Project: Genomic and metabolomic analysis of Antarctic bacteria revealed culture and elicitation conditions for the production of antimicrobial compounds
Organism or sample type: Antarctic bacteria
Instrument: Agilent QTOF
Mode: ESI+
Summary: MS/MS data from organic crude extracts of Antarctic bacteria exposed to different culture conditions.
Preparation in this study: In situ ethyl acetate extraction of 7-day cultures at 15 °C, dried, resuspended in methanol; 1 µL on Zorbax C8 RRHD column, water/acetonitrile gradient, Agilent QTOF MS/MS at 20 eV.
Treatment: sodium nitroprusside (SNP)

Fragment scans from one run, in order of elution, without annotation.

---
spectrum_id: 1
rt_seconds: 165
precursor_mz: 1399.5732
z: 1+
MZ: [367.1304, 711.2540, 711.2855, 731.4789, 797.3407, 883.3481, 970.3645, 1399.5790]
height: [0.7, 1.2, 0.6, 0.5, 0.8, 0.6, 0.6, 100.0]

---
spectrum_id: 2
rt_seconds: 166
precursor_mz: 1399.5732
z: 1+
MZ: [109.0279, 213.0711, 281.0977, 367.1364, 453.1656, 539.2034, 540.2185, 625.2338, 711.2623, 713.2864, 798.3002, 835.9086, 883.3712, 884.3321, 969.3937, 989.8875, 1055.4130, 1399.5768]
height: [1.7, 0.6, 1.6, 1.6, 2.8, 1.0, 0.8, 1.3, 0.8, 0.6, 1.4, 0.8, 0.9, 0.6, 1.2, 1.0, 1.0, 100.0]

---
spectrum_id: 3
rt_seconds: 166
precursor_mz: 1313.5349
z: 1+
MZ: [512.2327, 797.3032, 1278.3547, 1308.7211, 1313.5336]
height: [2.5, 13.8, 18.9, 12.5, 100.0]

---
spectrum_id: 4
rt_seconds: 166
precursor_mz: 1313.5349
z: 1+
MZ: [281.0937, 771.4609, 918.4241, 1145.5698, 1247.4911, 1248.5139, 1256.0759, 1256.5867, 1313.5240]
height: [12.0, 4.6, 4.7, 13.2, 27.0, 3.4, 2.2, 15.6, 100.0]

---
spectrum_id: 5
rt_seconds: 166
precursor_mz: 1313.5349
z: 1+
MZ: [140.0647, 215.1693, 333.1378, 368.1305, 455.2279, 539.2020, 549.2481, 569.1790, 626.2244, 633.6432, 807.4113, 829.6871, 846.4575, 909.4763, 1159.5037, 1228.5011, 1313.5289]
height: [16.3, 11.4, 3.0, 8.3, 3.5, 4.1, 8.3, 10.9, 5.2, 14.3, 8.1, 5.4, 4.6, 7.3, 5.1, 5.4, 100.0]

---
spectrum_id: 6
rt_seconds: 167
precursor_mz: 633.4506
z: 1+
MZ: [69.0360, 169.9794, 225.9416, 251.1099, 278.0668, 315.2412, 324.1400, 334.1239, 337.0821, 392.1336, 428.6963, 438.2512, 463.3422, 561.3281, 563.3623, 619.0673, 629.1868, 633.4549]
height: [1.3, 1.1, 0.8, 1.1, 0.9, 1.7, 1.1, 0.9, 0.8, 0.9, 1.1, 1.2, 0.9, 1.3, 0.9, 1.9, 0.9, 100.0]

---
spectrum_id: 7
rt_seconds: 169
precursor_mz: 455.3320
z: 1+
MZ: [455.3341]
height: [100.0]

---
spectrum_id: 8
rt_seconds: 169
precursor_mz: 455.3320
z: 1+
MZ: [455.3344]
height: [100.0]

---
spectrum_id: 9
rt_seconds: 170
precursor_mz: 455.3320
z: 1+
MZ: [455.3358]
height: [100.0]

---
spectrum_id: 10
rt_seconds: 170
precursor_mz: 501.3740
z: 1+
MZ: [125.0605, 281.0454, 471.3288, 501.3763]
height: [2.1, 0.8, 1.7, 100.0]

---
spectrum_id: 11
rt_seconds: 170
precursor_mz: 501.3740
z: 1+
MZ: [60.0436, 64.9780, 73.0462, 83.0743, 96.0397, 109.0622, 120.9655, 126.1235, 133.0111, 248.0802, 251.1182, 254.1086, 291.1215, 342.2699, 457.3552, 501.3787]
height: [12.0, 4.4, 5.6, 9.6, 5.4, 8.1, 0.8, 6.3, 5.5, 2.8, 4.2, 13.4, 0.8, 2.8, 1.5, 100.0]

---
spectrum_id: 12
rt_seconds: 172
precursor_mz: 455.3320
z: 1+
MZ: [178.1622, 455.3362]
height: [1.7, 100.0]

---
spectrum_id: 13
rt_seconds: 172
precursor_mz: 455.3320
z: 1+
MZ: [107.0824, 164.0902, 206.1122, 455.3383]
height: [100.0, 49.7, 92.6, 65.5]

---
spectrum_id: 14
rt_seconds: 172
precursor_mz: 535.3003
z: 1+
MZ: [57.0704, 62.9784, 225.1022, 258.0758, 272.1021, 281.0919, 282.2776, 282.3046, 283.2813, 353.2381, 373.3239, 383.2747, 398.7070, 417.2639, 449.2578, 478.2800, 479.2973, 535.2983]
height: [61.5, 25.6, 17.4, 92.6, 35.5, 68.2, 57.9, 19.4, 23.0, 6.3, 26.1, 40.6, 13.1, 18.3, 35.1, 12.1, 29.6, 100.0]

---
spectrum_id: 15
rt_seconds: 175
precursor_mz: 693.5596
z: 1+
MZ: [116.0907, 166.0430, 172.0784, 385.2431, 552.9147, 690.9386, 693.5645]
height: [1.0, 0.9, 0.6, 0.8, 0.6, 0.9, 100.0]

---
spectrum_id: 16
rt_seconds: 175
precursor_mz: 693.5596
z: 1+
MZ: [123.0400, 199.0695, 231.1542, 426.2182, 453.2214, 513.3540, 527.3110, 541.3685, 662.3641, 676.4072, 693.5639]
height: [1.4, 1.0, 1.5, 0.7, 0.9, 0.6, 0.8, 2.0, 0.7, 0.8, 100.0]

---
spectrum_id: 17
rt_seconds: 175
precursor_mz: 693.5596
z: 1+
MZ: [114.0882, 133.1006, 208.1120, 226.0890, 268.0474, 271.1083, 275.1719, 334.1213, 357.0296, 367.1329, 427.2193, 525.0931, 561.3279, 621.2854, 645.3538, 668.5280, 678.4708, 693.5644]
height: [3.6, 2.4, 2.5, 2.3, 1.9, 2.1, 1.5, 2.2, 1.1, 3.3, 2.0, 2.0, 1.5, 1.2, 1.0, 1.5, 1.6, 100.0]

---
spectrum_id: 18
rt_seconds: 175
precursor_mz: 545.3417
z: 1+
MZ: [189.1622, 249.1599, 295.3495, 301.2109, 302.0784, 318.1772, 374.3134, 387.2873, 413.3321, 422.2937, 513.3372, 527.4180, 529.6270, 531.3873, 545.3447]
height: [4.4, 4.1, 5.5, 2.1, 1.5, 6.3, 4.8, 2.6, 3.1, 4.4, 1.2, 6.8, 1.6, 1.8, 100.0]

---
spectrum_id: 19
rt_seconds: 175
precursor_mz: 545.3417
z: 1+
MZ: [119.0493, 124.9968, 193.1889, 214.9982, 230.0479, 242.1160, 247.0880, 248.0650, 255.1220, 291.2212, 303.1863, 311.2903, 386.3026, 418.2887, 443.2342, 469.3206, 488.3297, 545.3446]
height: [12.7, 3.0, 6.6, 6.2, 13.4, 7.2, 12.0, 4.0, 8.0, 3.4, 5.4, 9.2, 3.1, 3.5, 8.0, 3.9, 3.5, 100.0]

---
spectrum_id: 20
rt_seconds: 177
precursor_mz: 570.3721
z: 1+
MZ: [105.0669, 182.0478, 183.1785, 191.1781, 212.0599, 226.0679, 270.1181, 310.2400, 312.2842, 333.2972, 365.1995, 381.2973, 436.2778, 497.2007, 553.4368, 555.3188, 556.6483, 570.3727]
height: [1.1, 0.6, 0.8, 1.8, 1.8, 2.1, 0.9, 1.4, 1.0, 1.5, 1.8, 3.2, 0.7, 2.1, 1.7, 1.3, 0.9, 100.0]

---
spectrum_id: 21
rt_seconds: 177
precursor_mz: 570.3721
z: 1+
MZ: [105.0671, 130.0611, 177.1084, 179.0555, 212.0665, 219.0712, 270.1598, 272.0325, 292.1588, 292.3033, 293.2080, 307.1547, 357.1953, 381.2941, 513.3588, 529.4208, 556.3930, 570.3766]
height: [3.0, 4.9, 4.3, 2.9, 5.1, 5.9, 2.9, 3.3, 2.9, 3.5, 3.0, 3.3, 5.3, 18.1, 4.0, 3.2, 4.8, 100.0]

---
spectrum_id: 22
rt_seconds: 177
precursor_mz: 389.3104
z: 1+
MZ: [57.0680, 219.1376, 274.2354, 373.3439, 387.2426, 389.3095]
height: [5.8, 13.8, 5.5, 4.5, 1.4, 100.0]

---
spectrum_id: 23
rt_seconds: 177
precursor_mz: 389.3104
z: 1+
MZ: [82.0718, 110.0577, 136.0684, 149.1102, 151.1191, 168.0964, 174.0115, 176.1046, 283.1127, 285.2689, 297.2004, 306.2173, 319.2990, 333.1710, 364.2215, 374.3748, 374.3952, 389.3100]
height: [13.0, 11.7, 5.5, 5.0, 13.7, 3.2, 18.3, 16.5, 3.5, 5.3, 4.9, 18.2, 4.9, 14.0, 12.9, 11.0, 2.6, 100.0]

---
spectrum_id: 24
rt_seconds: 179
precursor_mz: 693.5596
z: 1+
MZ: [88.8692, 337.1328, 364.1507, 393.2163, 631.7396, 690.8271, 693.5633]
height: [1.0, 0.9, 0.5, 0.8, 0.6, 0.7, 100.0]

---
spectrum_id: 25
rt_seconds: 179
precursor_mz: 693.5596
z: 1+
MZ: [121.1061, 139.1070, 180.0284, 351.2746, 400.2838, 404.2522, 423.1471, 434.2219, 449.2428, 456.2967, 468.4325, 521.2565, 521.3907, 543.3130, 570.3253, 640.3239, 640.5754, 693.5630]
height: [1.0, 2.4, 0.8, 1.1, 1.3, 1.1, 1.6, 1.2, 1.4, 0.7, 1.3, 0.9, 1.4, 0.7, 1.6, 2.4, 1.2, 100.0]

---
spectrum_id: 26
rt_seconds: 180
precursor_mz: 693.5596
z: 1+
MZ: [259.2044, 311.2906, 661.4390, 675.4834, 689.3975, 689.4764, 690.2242, 693.5654]
height: [2.3, 1.9, 0.8, 2.0, 0.8, 0.7, 1.3, 100.0]

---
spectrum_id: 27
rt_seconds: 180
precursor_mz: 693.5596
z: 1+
MZ: [360.2137, 387.2952, 515.3214, 526.1866, 557.3681, 635.4581, 637.4536, 689.3141, 693.5636]
height: [2.4, 0.6, 0.8, 0.6, 1.6, 1.8, 2.1, 1.3, 100.0]

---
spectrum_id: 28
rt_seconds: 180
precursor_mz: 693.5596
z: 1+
MZ: [99.1139, 199.1754, 244.1377, 273.1848, 274.2755, 314.1442, 320.2664, 327.1541, 401.2183, 427.1967, 461.2982, 505.3465, 561.3366, 593.3221, 611.4561, 634.4763, 691.0018, 693.5668]
height: [2.3, 5.1, 2.6, 2.8, 2.7, 3.9, 2.7, 1.5, 1.7, 1.9, 3.4, 1.7, 1.9, 2.9, 3.2, 1.3, 2.3, 100.0]

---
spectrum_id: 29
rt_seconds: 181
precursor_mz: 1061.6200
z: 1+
MZ: [155.0757, 245.1918, 259.1432, 259.2656, 815.5604, 976.1402, 1055.7333, 1061.6222]
height: [5.5, 2.2, 1.6, 2.1, 0.6, 1.3, 0.5, 100.0]

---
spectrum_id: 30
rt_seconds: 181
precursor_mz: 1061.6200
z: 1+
MZ: [167.1140, 211.0813, 437.2246, 492.2292, 553.0037, 589.3856, 645.4849, 669.3950, 689.2766, 701.2754, 727.6231, 793.3363, 871.6509, 879.4059, 908.5964, 934.4805, 1044.5732, 1061.6331]
height: [6.8, 6.1, 5.4, 6.9, 3.7, 5.8, 5.1, 3.9, 6.2, 3.6, 3.8, 6.1, 4.8, 2.8, 3.9, 8.2, 2.6, 100.0]

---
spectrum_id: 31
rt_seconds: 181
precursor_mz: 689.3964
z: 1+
MZ: [83.0483, 94.0781, 150.1046, 245.0677, 300.0769, 301.1417, 316.1148, 351.0979, 357.2372, 470.3516, 484.3774, 490.3487, 492.3875, 499.3636, 507.0519, 571.2191, 604.3918, 689.4005]
height: [3.8, 8.7, 11.5, 3.3, 4.6, 3.8, 8.9, 5.9, 4.4, 3.9, 3.9, 5.4, 6.5, 5.3, 3.7, 3.3, 4.1, 100.0]

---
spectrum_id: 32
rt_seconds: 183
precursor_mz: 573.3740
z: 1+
MZ: [151.0702, 212.0610, 382.3039, 475.2516, 570.1354, 573.3757]
height: [4.0, 1.8, 1.5, 2.4, 0.9, 100.0]

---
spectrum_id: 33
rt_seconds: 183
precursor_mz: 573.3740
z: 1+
MZ: [105.0677, 202.0805, 290.0954, 441.3266, 519.3002, 563.4683, 573.3780]
height: [2.4, 1.3, 1.7, 4.4, 1.9, 1.1, 100.0]

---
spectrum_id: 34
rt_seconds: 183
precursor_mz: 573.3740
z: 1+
MZ: [111.0836, 130.0276, 147.0852, 186.1099, 210.0883, 215.0625, 233.0814, 255.1426, 289.0834, 291.1623, 317.1720, 373.2561, 422.1790, 429.3555, 429.3780, 438.2579, 531.2587, 573.3676]
height: [36.6, 41.4, 26.1, 36.4, 16.3, 6.2, 15.1, 17.6, 20.9, 10.4, 17.5, 17.7, 9.3, 28.2, 11.2, 2.2, 14.6, 100.0]

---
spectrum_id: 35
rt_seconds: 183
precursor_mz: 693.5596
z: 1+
MZ: [97.0784, 132.1021, 231.2138, 337.0567, 341.2783, 345.1484, 418.2593, 421.3495, 563.6070, 606.3944, 619.0376, 620.4390, 677.3701, 689.6523, 693.5597]
height: [2.5, 1.9, 6.2, 2.6, 2.0, 1.4, 1.4, 1.0, 1.0, 2.1, 1.8, 0.7, 0.7, 1.3, 100.0]

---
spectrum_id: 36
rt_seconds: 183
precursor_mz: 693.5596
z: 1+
MZ: [175.1328, 220.1248, 258.1837, 278.1253, 289.1141, 307.1412, 317.0734, 436.3498, 455.2052, 465.2563, 549.1095, 564.3132, 603.2992, 626.4069, 627.4899, 649.4247, 657.4880, 693.5563]
height: [3.2, 3.1, 2.4, 3.9, 3.3, 6.2, 5.2, 3.7, 3.5, 3.0, 3.2, 2.8, 2.1, 2.3, 3.2, 2.2, 2.3, 100.0]

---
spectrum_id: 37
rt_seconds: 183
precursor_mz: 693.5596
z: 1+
MZ: [99.0808, 221.0889, 281.1040, 390.9360, 401.1418, 402.2881, 411.1281, 466.2377, 482.3115, 494.3573, 522.3610, 526.2103, 619.4921, 620.2869, 626.3274, 657.4869, 678.4329, 693.5621]
height: [7.8, 6.1, 6.0, 11.0, 5.9, 5.5, 5.9, 7.8, 7.1, 7.4, 6.0, 8.6, 7.6, 12.9, 8.0, 5.9, 6.0, 100.0]

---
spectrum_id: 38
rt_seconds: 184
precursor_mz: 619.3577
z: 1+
MZ: [311.1837, 601.4717, 619.3626]
height: [6.5, 1.2, 100.0]

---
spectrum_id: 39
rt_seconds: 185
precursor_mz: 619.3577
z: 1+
MZ: [70.0074, 270.1160, 271.2365, 275.0713, 422.3383, 439.6855, 558.3649, 592.1838, 619.3600]
height: [1.5, 2.4, 1.5, 1.9, 1.1, 0.6, 6.5, 12.2, 100.0]

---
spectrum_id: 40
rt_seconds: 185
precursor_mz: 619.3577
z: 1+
MZ: [69.0349, 83.0452, 111.1225, 209.1108, 230.1502, 289.0837, 368.2829, 391.7803, 400.1663, 401.2171, 408.3589, 467.3549, 500.3136, 501.3273, 505.2680, 577.4014, 585.3035, 619.3604]
height: [2.9, 15.4, 5.4, 15.2, 22.9, 15.9, 6.2, 4.6, 7.7, 8.5, 7.4, 10.2, 1.6, 7.6, 2.3, 18.3, 6.7, 100.0]

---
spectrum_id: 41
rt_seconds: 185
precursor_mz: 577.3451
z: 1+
MZ: [216.1337, 222.0964, 225.1006, 234.1438, 248.0964, 255.2659, 329.3188, 338.2194, 346.2812, 442.3214, 475.9993, 516.1053, 543.4254, 561.4018, 561.5830, 562.3939, 574.7857, 577.3486]
height: [5.2, 4.2, 6.9, 4.3, 3.2, 7.2, 2.5, 1.4, 5.7, 3.5, 1.2, 3.0, 8.2, 4.7, 5.4, 5.0, 2.9, 100.0]

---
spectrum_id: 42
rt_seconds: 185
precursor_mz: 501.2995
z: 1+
MZ: [114.0663, 175.0964, 281.0479, 283.0422, 315.1868, 374.3618, 389.3190, 444.3457, 444.3895, 501.2994]
height: [6.4, 5.3, 9.0, 3.8, 2.6, 6.6, 5.1, 20.5, 1.7, 100.0]

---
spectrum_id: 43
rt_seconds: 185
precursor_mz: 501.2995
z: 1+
MZ: [73.0458, 133.0633, 135.0914, 138.0858, 161.1089, 214.1812, 239.1596, 247.1556, 271.1448, 281.0518, 282.0449, 324.2880, 324.9785, 328.0215, 358.3054, 416.0424, 484.3939, 501.3006]
height: [5.3, 14.8, 9.9, 9.9, 4.1, 4.7, 5.0, 6.5, 6.2, 13.1, 5.5, 8.0, 5.2, 8.8, 17.9, 6.2, 4.9, 100.0]

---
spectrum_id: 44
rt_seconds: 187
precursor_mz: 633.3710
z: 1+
MZ: [276.1984, 301.2030, 340.2338, 354.2290, 391.3217, 619.4681, 630.1161, 633.3743]
height: [3.0, 1.8, 3.7, 3.9, 3.6, 1.3, 0.6, 100.0]

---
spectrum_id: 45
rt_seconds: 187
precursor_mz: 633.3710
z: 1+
MZ: [105.0678, 196.0527, 242.2778, 254.0976, 283.1658, 299.2491, 319.8637, 323.2211, 329.2421, 377.1304, 389.2647, 416.2781, 524.3242, 536.3484, 577.6771, 629.6561, 630.5330, 633.3759]
height: [4.4, 3.9, 4.6, 1.9, 2.6, 2.0, 1.8, 4.4, 2.7, 5.4, 2.8, 4.4, 2.9, 1.7, 1.6, 1.9, 1.7, 100.0]

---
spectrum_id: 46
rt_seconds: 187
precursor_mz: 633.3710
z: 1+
MZ: [57.0356, 87.0416, 89.0559, 111.0398, 133.0985, 169.1274, 233.0655, 275.1187, 278.0576, 311.2892, 382.1749, 391.1641, 405.0594, 450.3287, 500.3609, 590.3690, 599.4351, 633.3740]
height: [6.3, 4.5, 4.5, 2.6, 4.1, 4.4, 4.4, 13.2, 6.0, 4.7, 3.2, 6.1, 2.6, 3.7, 3.1, 9.2, 3.6, 100.0]

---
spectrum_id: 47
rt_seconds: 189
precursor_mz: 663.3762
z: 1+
MZ: [57.0663, 81.0336, 83.0449, 111.0416, 119.0497, 132.9864, 250.1817, 265.1071, 271.0890, 327.0646, 371.2749, 403.2175, 407.1353, 439.1984, 494.2890, 495.2529, 501.3363, 649.4490]
height: [62.9, 43.5, 33.4, 56.8, 100.0, 54.8, 39.4, 64.9, 41.0, 33.5, 46.4, 45.8, 42.8, 92.3, 67.7, 52.7, 33.2, 35.2]

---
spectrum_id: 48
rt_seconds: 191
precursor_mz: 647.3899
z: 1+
MZ: [90.9771, 105.0732, 111.0428, 250.1120, 334.1667, 527.3419, 593.2614, 647.3943]
height: [2.4, 4.7, 6.6, 2.4, 2.1, 4.9, 1.6, 100.0]

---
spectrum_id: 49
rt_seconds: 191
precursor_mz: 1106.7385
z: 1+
MZ: [658.0034, 959.7160, 1106.7488]
height: [1.2, 0.6, 100.0]

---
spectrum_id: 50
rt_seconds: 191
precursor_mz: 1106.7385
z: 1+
MZ: [376.3118, 488.2909, 667.3915, 925.4299, 979.0218, 1096.6587, 1100.8323, 1106.7485]
height: [0.5, 0.6, 0.6, 0.6, 0.6, 0.7, 0.8, 100.0]

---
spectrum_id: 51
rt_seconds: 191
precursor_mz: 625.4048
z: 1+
MZ: [77.0377, 83.0484, 105.0692, 106.0712, 119.0525, 221.1147, 239.1283, 457.3718, 625.4096]
height: [3.8, 10.2, 100.0, 7.8, 6.9, 5.1, 2.0, 5.5, 3.7]

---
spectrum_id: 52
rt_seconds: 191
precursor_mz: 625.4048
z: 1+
MZ: [85.0997, 105.0706, 106.0738, 119.0816, 186.0232, 209.0658, 267.0908, 271.1514, 317.1662, 442.3655, 458.1766, 490.3409, 587.4175, 599.2984, 610.4320, 610.5411]
height: [6.5, 100.0, 16.7, 3.7, 5.4, 8.1, 8.3, 6.3, 5.8, 4.8, 4.4, 2.1, 3.8, 2.8, 5.2, 2.6]

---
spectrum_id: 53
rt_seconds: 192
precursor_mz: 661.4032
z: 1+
MZ: [83.0515, 105.0761, 391.1426, 661.4076]
height: [0.7, 0.9, 0.6, 100.0]

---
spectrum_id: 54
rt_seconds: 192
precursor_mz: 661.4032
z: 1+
MZ: [130.0528, 403.2354, 623.0984, 661.4084]
height: [0.7, 0.6, 0.8, 100.0]

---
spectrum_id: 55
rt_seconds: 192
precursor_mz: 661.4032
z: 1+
MZ: [85.0270, 111.0429, 121.0641, 130.0568, 149.1058, 235.0563, 249.1040, 259.1706, 261.1229, 281.1906, 299.1983, 349.1516, 392.1626, 510.3816, 510.4276, 527.3220, 542.3555, 661.4062]
height: [2.8, 1.3, 1.9, 1.8, 1.2, 1.1, 3.0, 1.6, 1.5, 1.2, 1.5, 1.2, 1.3, 1.3, 1.2, 1.1, 2.6, 100.0]

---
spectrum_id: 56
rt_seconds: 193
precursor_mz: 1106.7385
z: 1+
MZ: [583.0505, 634.2984, 960.6619, 1064.5164, 1073.7986, 1099.4441, 1100.9658, 1101.3716, 1102.4729, 1103.9995, 1106.7465]
height: [0.8, 0.6, 2.0, 1.2, 0.8, 0.6, 1.3, 0.7, 1.3, 0.7, 100.0]

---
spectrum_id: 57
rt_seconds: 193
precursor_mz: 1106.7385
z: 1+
MZ: [460.9050, 614.3434, 719.9885, 800.5107, 898.5413, 913.6575, 1062.6560, 1099.4326, 1099.7996, 1102.5878, 1102.9781, 1104.2406, 1106.7443]
height: [1.0, 1.4, 3.7, 1.1, 1.6, 2.4, 1.2, 1.3, 0.7, 0.6, 0.5, 0.5, 100.0]

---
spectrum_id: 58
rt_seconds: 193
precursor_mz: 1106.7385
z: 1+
MZ: [223.1445, 377.2571, 428.2686, 479.2868, 619.3954, 671.4988, 683.3633, 684.3613, 690.4792, 784.4015, 784.5798, 811.4254, 847.5646, 916.6175, 959.6722, 1063.7039, 1071.6129, 1106.7441]
height: [1.6, 2.7, 2.6, 1.6, 3.0, 2.9, 4.2, 2.6, 2.3, 1.6, 2.4, 1.6, 1.7, 4.0, 3.2, 2.3, 2.2, 100.0]

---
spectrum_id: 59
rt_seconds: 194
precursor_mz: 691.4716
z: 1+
MZ: [435.2355, 436.2397, 437.2376, 453.2420, 453.2590]
height: [100.0, 24.6, 7.4, 5.5, 4.3]

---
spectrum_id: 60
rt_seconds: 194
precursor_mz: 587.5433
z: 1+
MZ: [584.2183, 587.5481]
height: [0.6, 100.0]

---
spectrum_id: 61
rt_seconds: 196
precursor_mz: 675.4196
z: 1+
MZ: [675.4256, 675.8565]
height: [100.0, 0.7]

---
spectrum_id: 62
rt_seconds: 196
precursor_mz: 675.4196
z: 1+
MZ: [675.4258]
height: [100.0]

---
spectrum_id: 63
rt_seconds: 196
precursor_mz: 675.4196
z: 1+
MZ: [109.1022, 249.1179, 249.1390, 251.1081, 391.1502, 391.2042, 392.1539, 409.2075, 555.3597, 556.3813, 637.4958, 675.4286]
height: [0.7, 0.8, 0.5, 1.0, 2.0, 0.5, 1.3, 0.8, 0.9, 0.7, 0.6, 100.0]

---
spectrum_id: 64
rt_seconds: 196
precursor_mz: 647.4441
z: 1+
MZ: [295.0824, 391.2132, 463.3133, 517.3333, 580.7629, 632.4013, 633.5061, 644.9409, 647.4465]
height: [2.0, 14.3, 2.5, 1.0, 1.3, 0.6, 1.8, 0.8, 100.0]

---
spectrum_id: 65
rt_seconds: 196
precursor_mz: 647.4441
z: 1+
MZ: [132.0430, 222.0715, 239.1159, 283.2223, 293.2314, 338.3036, 391.1635, 391.2054, 391.7860, 392.2132, 393.1972, 462.3208, 549.4049, 631.4452, 647.4451]
height: [4.3, 2.7, 6.0, 3.3, 4.1, 2.1, 2.4, 99.7, 2.1, 22.7, 2.5, 3.0, 6.4, 3.6, 100.0]

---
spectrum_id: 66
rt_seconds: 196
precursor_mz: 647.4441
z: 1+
MZ: [62.9790, 105.0709, 165.1312, 268.1940, 291.1097, 335.1399, 349.2436, 371.2986, 391.2082, 391.3346, 392.2110, 393.2096, 402.1794, 409.2184, 441.2834, 544.3566, 604.4857, 647.4366]
height: [3.8, 5.4, 3.7, 3.9, 3.5, 8.1, 6.8, 4.0, 100.0, 4.9, 23.4, 13.0, 3.9, 4.5, 6.1, 5.3, 4.2, 6.8]

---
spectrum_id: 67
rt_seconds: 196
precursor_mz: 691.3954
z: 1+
MZ: [691.3192, 691.4006]
height: [1.2, 100.0]

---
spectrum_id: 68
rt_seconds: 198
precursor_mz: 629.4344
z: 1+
MZ: [57.0680, 97.0956, 138.1170, 227.1080, 267.1713, 292.1251, 313.2677, 317.1674, 318.1588, 341.3109, 400.3527, 403.2107, 491.4440, 565.4294, 573.3864, 593.4724, 625.6282, 629.4387]
height: [3.3, 4.2, 4.6, 2.1, 4.8, 1.3, 1.2, 5.3, 2.8, 1.7, 4.3, 0.6, 2.9, 0.8, 2.4, 0.8, 1.0, 100.0]

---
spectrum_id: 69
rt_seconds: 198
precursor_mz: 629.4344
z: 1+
MZ: [57.0678, 81.0682, 95.0851, 97.0266, 181.0739, 261.1086, 301.1713, 313.2799, 314.2845, 317.1683, 318.1689, 417.2946, 571.3665, 573.3743, 574.3726, 575.3784, 585.5077, 629.4290]
height: [17.5, 6.7, 7.6, 8.4, 13.7, 24.3, 5.7, 6.3, 8.2, 100.0, 13.2, 5.8, 5.1, 7.8, 11.1, 7.3, 6.5, 77.1]

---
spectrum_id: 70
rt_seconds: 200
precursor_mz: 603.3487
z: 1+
MZ: [141.0882, 195.1759, 234.0478, 249.1869, 275.1839, 276.1978, 277.1758, 281.9269, 285.2522, 368.3361, 381.3037, 403.1953, 532.2404, 537.4135, 551.3314, 600.4247, 603.3524]
height: [2.9, 1.6, 2.8, 0.8, 0.5, 3.1, 2.1, 1.4, 1.4, 1.2, 0.9, 3.5, 1.5, 0.9, 1.8, 0.8, 100.0]

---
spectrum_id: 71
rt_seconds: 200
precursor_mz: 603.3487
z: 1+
MZ: [67.0543, 97.0965, 125.1346, 146.1033, 162.0483, 188.1054, 195.1718, 231.1716, 251.0901, 265.1333, 294.1516, 295.1826, 360.1995, 366.2172, 377.2661, 486.3895, 567.4832, 603.3564]
height: [14.4, 24.2, 11.1, 17.1, 11.1, 18.3, 15.8, 15.6, 20.6, 12.9, 17.4, 48.8, 18.4, 17.4, 10.9, 14.1, 11.5, 100.0]

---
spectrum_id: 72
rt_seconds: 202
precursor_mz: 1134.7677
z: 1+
MZ: [59.0465, 561.4207, 874.0480, 909.9355, 914.6042, 977.8388, 977.8721, 987.7063, 1039.1929, 1090.7479, 1127.9250, 1134.7767]
height: [6.1, 0.8, 1.8, 0.6, 2.1, 2.0, 0.5, 1.8, 2.0, 1.9, 0.7, 100.0]

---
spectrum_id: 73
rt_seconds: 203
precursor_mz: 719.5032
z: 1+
MZ: [435.2353, 436.2321, 437.2430, 453.2336, 719.5098]
height: [10.7, 2.6, 0.6, 1.0, 100.0]

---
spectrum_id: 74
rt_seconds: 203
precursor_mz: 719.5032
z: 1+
MZ: [435.2353, 436.2458, 437.2296, 437.2573, 453.2434, 719.5082]
height: [56.8, 5.8, 1.5, 1.4, 1.3, 100.0]
